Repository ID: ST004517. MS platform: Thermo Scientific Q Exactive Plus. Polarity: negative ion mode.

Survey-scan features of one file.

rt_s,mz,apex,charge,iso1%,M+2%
284,221.1034,1.6e5,-,-,-
284,312.1933,1.5e5,1,16,-
284,531.0822,1.3e5,1,25,-
285,216.0881,4.4e5,1,10,-
285,388.1730,3.4e5,1,16,-
285,190.0547,1.1e6,1,8,5
285,222.0776,2.2e5,1,11,-
285,613.1777,1.2e5,-,-,-
286,559.2053,7.1e5,1,28,6
286,573.2209,3.2e5,1,30,-
286,301.0809,2.1e5,1,13,-
286,164.0719,2.1e5,1,9,-
286,452.2154,1.9e5,1,21,-
286,232.0831,1.1e5,-,-,-
286,614.2798,2.8e5,1,29,-
286,339.0727,2.0e5,1,16,-
287,342.1675,3.8e5,1,16,-
287,739.1878,1.3e5,1,48,13
289,292.1519,1.3e5,-,-,-
289,640.1312,1.4e5,1,33,-
289,297.1435,1.0e5,-,-,-
290,358.1988,1.1e5,1,21,-
291,527.2478,1.1e5,1,26,-
292,138.0198,4.5e5,1,6,-
292,94.0299,3.3e5,1,5,-
292,366.1310,2.4e5,1,17,-
292,189.0772,2.7e5,1,9,-
292,360.1417,1.8e5,1,14,-
292,261.0079,1.1e5,-,-,-
293,457.2309,3.5e5,1,20,-
293,188.0356,1.6e5,-,-,-
293,227.1042,5.4e5,1,11,-
293,261.1285,1.9e5,1,11,-
293,411.1276,1.5e5,-,-,-
293,597.1833,1.3e5,1,27,70
294,112.9857,6.1e5,-,-,-
294,368.0628,2.6e5,1,16,-
294,546.2425,2.4e5,1,23,-
294,463.1477,1.2e5,1,25,-
294,385.0240,1.1e5,1,19,-
294,299.0776,3.8e5,1,15,-
294,541.2297,2.3e5,1,26,-
294,137.0610,1.7e5,-,-,-
294,209.0936,1.4e5,-,-,-
295,407.1576,6.2e5,1,17,-
295,372.2144,2.7e5,1,20,-
295,327.1091,1.4e5,1,14,-
295,273.0080,1.3e5,-,-,-
296,587.2363,7.1e5,1,34,8
296,356.1104,4.9e5,1,15,-
296,315.0965,3.2e5,1,15,-
296,394.1259,2.6e5,1,19,-
296,393.0397,1.2e5,1,18,-
296,609.2185,1.0e5,1,39,-
297,443.1926,1.0e6,1,24,7
297,431.2150,3.0e5,1,20,-
297,304.1042,2.2e5,1,13,-
297,506.1883,1.2e5,1,27,-
297,573.2207,1.0e5,-,-,-
297,241.1085,7.1e5,1,12,-
297,585.2533,1.2e5,1,31,-
298,129.0559,7.1e5,1,7,-
298,303.0626,6.1e5,1,13,-
298,387.0938,4.3e5,1,16,-
299,419.1578,1.9e5,1,21,-
299,336.1207,1.4e5,1,15,-
300,350.1363,3.4e5,1,17,-
300,371.0446,2.4e5,1,16,-
300,257.0607,1.2e5,-,-,-
300,280.0830,1.0e6,1,14,-
301,225.0772,1.2e5,1,15,-
301,298.1412,1.1e5,1,13,-
301,293.1511,4.0e5,1,18,-
301,418.1585,2.5e5,-,-,-
301,284.1620,2.1e5,1,13,-
303,380.1468,2.5e5,1,19,-
303,374.1574,1.9e5,1,16,43
304,344.1833,4.0e5,1,16,-
304,347.0778,1.9e5,1,17,-
305,577.1359,1.1e6,1,33,-
305,292.0834,1.4e5,1,16,-
305,239.1043,2.2e5,1,11,-
305,317.1261,1.6e5,1,20,-
305,313.0505,1.2e5,-,-,-
306,342.1675,1.5e5,1,16,-
306,325.0967,1.4e5,-,-,-
306,383.2081,1.2e5,1,20,-
306,397.1871,1.2e5,1,21,-
306,481.1582,1.9e5,1,19,-
306,366.1312,1.2e5,1,16,-
307,497.1307,5.4e5,1,24,5
307,514.1209,3.2e5,1,26,-
307,93.0346,3.8e5,1,7,-
307,165.0556,2.4e5,1,10,-
307,339.1091,2.0e5,1,19,-
307,399.0395,1.5e5,1,24,-
308,263.1405,1.2e6,1,14,-
309,284.1257,2.2e5,1,13,-
309,153.0196,5.4e5,1,7,-
309,213.0773,4.4e5,1,11,-
309,87.0088,1.8e5,-,-,-
309,356.1204,1.7e5,-,-,-
310,293.1151,1.2e6,1,15,1
310,245.0129,1.6e5,1,10,-
310,235.0828,1.1e5,-,-,-
310,451.2191,4.0e5,1,23,-
311,422.1574,2.2e5,1,17,-
311,409.1346,1.4e5,1,15,-
312,408.1418,3.4e5,1,13,6
312,256.9768,2.7e5,1,10,-
312,211.0616,1.7e5,-,-,-
312,479.1135,1.4e5,1,24,-
312,433.1368,1.2e5,1,21,-
312,303.0185,9.1e5,1,11,4
312,112.9857,6.4e5,-,-,-
312,363.0729,2.4e5,1,18,-
312,433.1144,1.2e5,1,22,-
312,497.2400,1.1e5,1,32,-
313,613.2145,1.3e5,1,31,-
313,544.2639,1.1e5,1,22,-
314,383.0447,8.4e5,1,20,5
314,290.1150,4.0e5,1,13,-
314,503.1902,1.5e5,1,23,19
314,693.1711,1.3e5,-,-,-
314,258.0445,1.1e5,-,-,-
314,112.9856,6.1e5,-,-,-
315,405.1768,1.1e6,1,19,3
315,784.1457,3.3e5,1,39,-
315,437.0164,1.9e5,-,-,-
315,395.1923,1.3e5,1,21,-
315,761.0690,1.2e5,-,-,-
315,659.1081,1.3e6,1,32,9
315,484.2053,1.2e6,1,24,3
315,363.1666,7.2e5,1,20,-
315,569.2945,1.9e5,1,36,-
315,529.2634,1.3e5,-,-,-
315,388.9968,1.2e5,1,17,-
315,593.1303,1.2e5,-,-,-
316,183.0301,4.4e5,1,10,-
316,374.0885,4.3e5,1,18,-
316,357.0597,4.3e5,1,17,-
316,325.0489,3.7e5,1,16,36
316,451.1613,2.0e5,1,27,-
316,403.0648,1.6e5,1,22,-
316,387.0491,1.4e5,1,18,-
316,379.1035,1.3e5,-,-,-
316,408.1781,1.2e5,-,-,-
316,473.2262,1.2e5,-,-,-
317,533.2510,3.0e5,1,29,-
317,383.0085,3.0e5,1,18,-
317,394.1625,1.4e5,-,-,-
317,333.0259,1.2e5,-,-,-
317,259.0728,6.7e5,1,15,-
317,112.9857,6.3e5,1,3,-
317,215.0024,4.6e5,1,10,4
317,343.1992,2.6e5,1,14,-
317,317.1259,2.2e5,1,14,-
317,215.0830,1.6e5,-,-,-
317,325.0935,1.5e5,-,-,-
317,357.1196,1.3e5,-,-,-
318,471.2101,2.8e5,1,23,-
318,465.1633,2.3e5,1,25,-
318,432.1529,1.8e5,1,18,-
319,500.2371,1.7e5,1,22,-
319,261.0886,6.7e5,1,12,-
319,358.1989,2.5e5,1,15,-
319,284.1621,1.3e5,-,-,-
319,285.0446,1.2e5,-,-,-
319,560.2582,1.2e5,1,26,-
319,316.1884,1.1e5,-,-,-
319,331.1419,1.1e5,-,-,-
320,206.0463,5.0e5,-,-,-
320,267.0993,3.9e5,1,14,-
320,258.9924,2.3e5,-,-,-
321,260.1045,6.0e5,1,13,-
321,286.1778,3.1e5,1,14,-
321,265.1298,1.8e5,1,10,-
321,246.0988,1.8e5,1,12,-
321,543.2431,1.4e5,1,29,-
322,399.0939,1.5e5,1,21,-
322,376.1883,8.7e5,1,19,2
322,407.1578,5.1e5,1,19,-
322,439.1839,1.2e5,1,20,-
323,464.2157,1.1e5,1,19,-
323,239.9977,1.7e5,1,10,-
324,557.1884,1.5e5,1,23,-
324,165.0196,7.4e5,-,-,-
324,547.2168,1.9e5,1,26,-
324,291.0153,1.0e5,-,-,-
325,293.1512,7.8e5,1,15,-
325,504.1745,1.6e5,1,25,-
325,739.2126,1.6e5,1,34,-
325,274.1203,1.3e5,-,-,-
326,330.2040,1.8e5,1,16,-
326,304.1308,1.7e5,1,15,-
326,577.1360,5.4e5,1,35,7
326,227.0566,1.4e5,1,12,-
326,554.2836,1.3e5,1,32,-
326,137.0610,1.3e5,-,-,-
327,363.1666,1.6e5,-,-,-
